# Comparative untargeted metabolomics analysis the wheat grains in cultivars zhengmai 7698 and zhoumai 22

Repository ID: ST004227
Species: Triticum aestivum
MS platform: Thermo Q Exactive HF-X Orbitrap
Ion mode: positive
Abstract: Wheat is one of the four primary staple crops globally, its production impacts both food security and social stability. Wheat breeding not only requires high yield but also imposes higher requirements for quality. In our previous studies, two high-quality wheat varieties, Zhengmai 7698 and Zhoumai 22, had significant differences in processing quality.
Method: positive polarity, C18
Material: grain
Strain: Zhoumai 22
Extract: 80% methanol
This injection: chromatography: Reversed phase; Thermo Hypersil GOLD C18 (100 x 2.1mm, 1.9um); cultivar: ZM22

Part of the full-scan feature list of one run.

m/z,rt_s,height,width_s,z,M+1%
259.1091,404,5.3e6,5,2,26
117.0700,404,4.4e6,6,-,-
514.3157,404,4.3e6,9,-,-
221.5768,404,4.0e6,5,-,-
105.0702,404,3.9e6,5,-,-
589.1341,404,3.7e6,4,-,-
385.3424,405,1.0e7,5,1,22
355.2453,405,5.9e6,6,-,-
461.2733,405,4.7e6,7,-,-
446.2543,405,3.7e6,8,-,-
249.1096,405,2.0e7,4,1,12
369.2626,405,4.8e6,6,1,38
437.1363,405,4.4e6,9,-,-
265.1781,406,1.5e7,16,1,15
253.1409,406,7.9e6,4,-,-
240.2322,406,3.8e6,4,-,-
414.3728,407,2.9e7,4,1,33
428.3895,407,9.3e6,4,-,-
285.1436,407,6.1e6,6,-,-
249.1462,407,3.8e6,6,-,-
414.2361,407,1.9e7,4,-,-
397.3051,407,1.6e7,6,1,26
259.1304,407,6.9e6,4,-,-
170.0964,407,6.6e6,4,-,-
428.3530,407,5.0e6,5,1,26
392.2540,407,4.5e6,5,-,-
134.9965,408,1.1e7,50,-,-
375.3217,408,8.8e6,4,1,29
395.2888,408,4.8e6,6,-,-
425.2500,408,4.6e6,6,-,-
319.1878,408,1.9e7,4,1,18
416.3891,408,8.7e6,4,1,34
817.4971,408,5.3e6,4,1,50
363.3003,409,2.7e7,4,1,20
424.3569,409,1.3e7,5,1,29
289.1408,409,7.3e6,5,-,-
221.1511,409,6.3e6,6,-,-
294.2041,409,5.3e6,4,1,25
345.2402,409,4.0e6,5,-,-
315.1566,409,8.9e6,4,1,25
419.2887,409,4.0e6,8,-,-
293.1740,409,3.8e6,5,-,-
275.1616,410,5.8e6,5,-,-
762.5039,410,3.9e6,74,1,48
239.6645,411,2.2e7,5,-,-
273.1096,411,1.6e7,4,1,14
434.2588,411,9.1e6,5,1,36
449.2825,411,7.8e6,5,-,-
121.0285,411,5.8e6,4,-,-
448.2750,411,4.9e6,5,-,-
477.3125,411,3.8e6,4,-,-
167.0703,411,2.6e7,4,1,11
373.2112,411,1.1e7,4,1,24
181.1223,411,8.2e6,4,-,-
149.0597,411,7.4e6,4,-,-
367.2457,411,6.9e6,11,1,22
463.2979,411,6.3e6,5,-,-
203.1042,411,5.2e6,4,-,-
411.3619,411,4.8e6,48,-,-
311.0803,411,4.8e6,4,-,-
309.1225,412,8.1e6,4,-,-
304.2993,412,5.5e6,4,-,-
327.1226,412,4.3e6,4,-,-
310.2353,412,6.5e6,6,-,-
332.3158,413,7.2e6,4,-,-
371.2791,414,2.0e7,5,1,24
310.2715,414,1.9e7,5,1,17
336.2508,414,1.8e7,24,-,-
353.2683,414,9.8e6,5,1,25
473.2416,414,6.2e6,5,1,22
421.2557,414,4.1e6,5,-,-
427.2454,414,3.8e6,6,-,-
251.1617,414,6.0e6,15,-,-
385.2251,414,5.1e6,4,-,-
214.1220,414,3.8e6,4,-,-
353.1997,415,2.3e7,4,1,21
297.2424,415,1.8e7,4,1,19
315.2529,415,9.0e6,4,1,22
261.2213,415,7.5e6,5,1,19
347.1251,415,4.1e6,6,-,-
278.2091,415,7.2e6,7,1,21
347.1828,415,6.0e6,5,-,-
237.1461,415,4.4e6,4,-,-
184.1697,416,9.3e6,4,-,-
206.1517,417,9.3e6,5,-,-
347.2197,417,3.8e6,17,-,-
390.2612,417,4.2e6,6,1,24
288.1482,418,7.7e6,4,-,-
401.2779,418,7.3e6,5,1,23
361.2848,418,4.4e6,5,-,-
433.3440,418,9.2e6,33,-,-
441.2729,418,4.3e6,4,-,-
495.3445,419,1.0e7,5,1,29
525.3028,419,4.2e6,9,1,29
365.2663,419,1.2e7,5,1,20
297.1963,419,1.1e7,4,1,23
319.1781,419,4.9e6,4,-,-
430.4048,421,1.7e7,4,1,32
442.3680,421,8.0e6,5,1,39
299.1618,421,7.3e6,4,1,18
